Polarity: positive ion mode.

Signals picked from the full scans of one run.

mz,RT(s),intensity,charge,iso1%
270.077,32,2.4e4,-,-
240.029,32,2.0e4,-,-
115.050,33,4.6e4,-,-
313.049,33,2.7e4,1,17
139.051,33,1.9e4,-,-
194.025,33,1.9e4,-,-
124.040,33,9.1e5,1,4
174.992,33,8.8e4,1,4
219.017,33,6.9e4,-,-
226.961,33,2.5e4,-,-
226.964,34,2.5e4,-,-
286.151,34,1.2e5,1,8
133.033,35,9.8e5,1,4
150.060,35,3.9e5,1,5
337.058,35,1.3e5,1,12
234.012,35,4.0e4,-,-
87.027,35,2.2e4,1,5
435.028,35,2.0e4,-,-
137.047,36,1.3e5,1,5
166.073,37,3.1e4,-,-
275.134,38,3.8e4,-,-
110.009,38,2.0e4,-,-
236.995,41,6.3e4,1,7
158.154,41,4.1e4,1,9
232.013,41,1.9e4,-,-
153.041,41,1.2e6,1,4
130.050,41,8.2e4,-,-
136.015,41,6.5e4,-,-
137.047,41,6.4e4,1,5
110.036,41,3.8e4,-,-
320.031,41,3.3e4,-,-
297.039,41,1.9e4,-,-
248.149,43,4.9e4,1,10
113.964,44,2.3e4,-,-
202.180,45,9.0e4,1,10
214.091,46,6.2e4,1,11
84.960,46,4.1e4,1,1
125.987,47,1.1e5,1,3
143.998,47,9.3e4,-,-
97.992,47,2.3e4,-,-
141.960,47,3.0e4,-,-
110.009,47,2.6e4,-,-
214.918,47,2.2e4,-,-
266.033,48,2.7e4,-,-
216.017,49,5.7e4,1,7
198.007,49,4.7e4,1,6
269.160,49,3.9e4,-,-
213.124,49,2.1e4,-,-
182.084,50,7.3e5,1,7
260.195,50,2.0e4,1,12
136.078,50,2.0e6,1,5
165.057,50,1.1e6,1,7
147.046,50,7.0e5,1,7
401.103,50,5.5e4,1,16
121.065,50,5.3e4,1,9
499.070,50,3.3e4,1,20
582.172,50,3.1e4,1,25
318.000,50,2.8e4,1,9
620.120,50,2.7e4,1,28
103.055,50,2.0e4,-,-
119.051,51,1.0e6,1,6
123.046,51,9.4e5,1,5
338.056,51,6.6e5,1,9
91.056,51,3.0e5,1,5
95.051,51,2.3e5,1,5
118.066,51,8.9e4,-,-
322.076,51,5.0e4,1,24
494.026,51,3.7e4,1,16
503.150,51,2.2e4,1,34
117.058,51,2.2e4,-,-
204.066,51,7.8e4,1,9
256.997,51,4.1e4,1,8
275.009,51,1.9e6,1,6
259.031,51,2.1e5,1,17
156.982,51,1.4e5,-,-
231.145,51,8.3e4,1,10
407.997,51,3.8e4,1,14
138.009,51,3.7e4,-,-
290.979,51,3.2e4,1,8
275.308,51,2.9e4,-,-
129.003,51,2.7e4,-,-
410.924,51,2.0e4,-,-
293.018,51,2.0e4,-,-
430.981,52,1.2e5,1,9
415.003,52,3.1e4,1,21
248.152,53,2.2e5,-,-
260.162,53,2.9e4,1,13
249.152,53,2.1e4,1,12
288.075,53,2.2e5,1,9
419.170,53,3.1e4,1,17
272.098,53,2.0e4,-,-
86.098,54,9.8e4,1,5
432.238,54,4.3e4,1,18
399.112,54,2.1e4,-,-
261.028,55,2.9e4,1,8
143.998,56,3.3e4,-,-
132.103,58,1.6e5,1,6
347.149,58,9.1e4,1,15
319.155,58,7.2e4,1,11
399.113,58,5.5e4,1,11
416.261,58,3.2e4,1,32
454.216,58,2.7e4,1,25
432.239,58,2.9e5,1,15
301.147,58,1.4e5,1,9
216.053,58,1.0e5,1,8
470.185,58,6.8e4,1,15
214.918,61,1.1e6,-,-
84.959,61,1.0e6,-,-
298.043,61,1.1e5,-,-
232.929,61,1.1e5,-,-
279.095,61,6.2e4,-,-
189.007,66,6.1e4,1,7
236.070,73,2.0e4,-,-
113.964,74,2.3e4,-,-
261.143,76,8.4e4,1,11
261.147,77,8.7e4,-,-
236.070,80,2.3e4,-,-
236.070,87,2.6e4,-,-
261.147,88,2.7e4,-,-
261.143,89,2.7e4,1,12
214.918,91,1.0e6,1,4
84.959,91,9.8e5,1,1
344.878,91,1.8e5,-,-
238.885,91,1.0e5,-,-
298.043,91,1.0e5,1,13
232.928,91,9.8e4,-,-
279.094,91,6.6e4,-,-
316.054,91,3.8e4,-,-
97.992,91,3.7e4,-,-
88.952,91,2.8e4,-,-
141.001,91,2.0e4,-,-
214.091,92,7.0e4,-,-
141.959,92,2.9e4,-,-
236.070,92,2.7e4,-,-
110.009,98,2.9e4,-,-
202.070,99,3.2e4,-,-
236.073,99,2.4e4,-,-
180.087,99,2.3e4,1,9
173.078,100,2.3e4,-,-
158.028,103,2.7e4,-,-
128.019,104,2.5e4,-,-
143.998,105,1.3e5,-,-
125.987,109,1.4e5,-,-
164.094,109,9.0e4,-,-
192.066,110,2.7e4,1,10
194.104,110,4.4e4,1,10
310.176,112,5.9e4,-,-
120.084,113,3.5e6,1,16
149.061,113,5.9e4,-,-
120.879,114,4.2e4,-,-
93.070,114,3.5e4,1,10
564.150,114,2.7e4,2,73
467.080,114,2.1e4,1,21
234.062,114,2.1e4,-,-
103.055,114,1.4e6,1,7
369.114,114,4.2e5,1,14
118.066,114,2.7e5,-,-
95.051,114,2.1e5,1,5
572.138,114,1.9e5,1,21
102.048,114,1.5e5,-,-
534.192,114,1.3e5,1,23
120.336,114,1.1e5,-,-
91.055,114,8.2e4,1,7
119.073,114,7.6e4,-,-
77.038,114,4.1e4,1,6
388.087,114,3.7e4,2,41
518.213,114,3.2e4,1,36
204.034,114,3.2e4,1,9
117.057,114,3.2e4,-,-
391.093,114,3.0e4,1,17
470.627,114,2.6e4,2,51
556.168,114,2.6e4,2,39
302.002,114,2.3e4,-,-
250.038,114,1.2e5,1,10
131.049,115,2.2e4,-,-
267.029,115,2.1e4,-,-
166.086,115,6.2e5,1,8
367.151,116,4.9e4,1,16
295.151,117,2.9e4,1,14
488.235,118,3.5e4,1,22
265.080,119,2.0e4,-,-
143.998,120,8.4e4,-,-
295.151,120,2.6e4,1,15
214.918,121,1.0e6,-,-
84.959,121,9.8e5,-,-
232.928,121,9.7e4,-,-
298.043,121,8.2e4,-,-
279.094,121,6.2e4,-,-
241.980,121,4.0e4,-,-
316.054,121,2.9e4,-,-
362.887,121,2.6e4,-,-
88.952,121,2.5e4,-,-
214.091,121,5.6e4,1,12
158.027,122,2.3e4,-,-
110.008,122,2.1e4,1,15
311.123,124,3.5e4,-,-
243.133,124,2.5e4,1,13
295.130,124,5.0e4,1,15
280.126,125,2.7e4,-,-
280.129,125,2.7e4,-,-
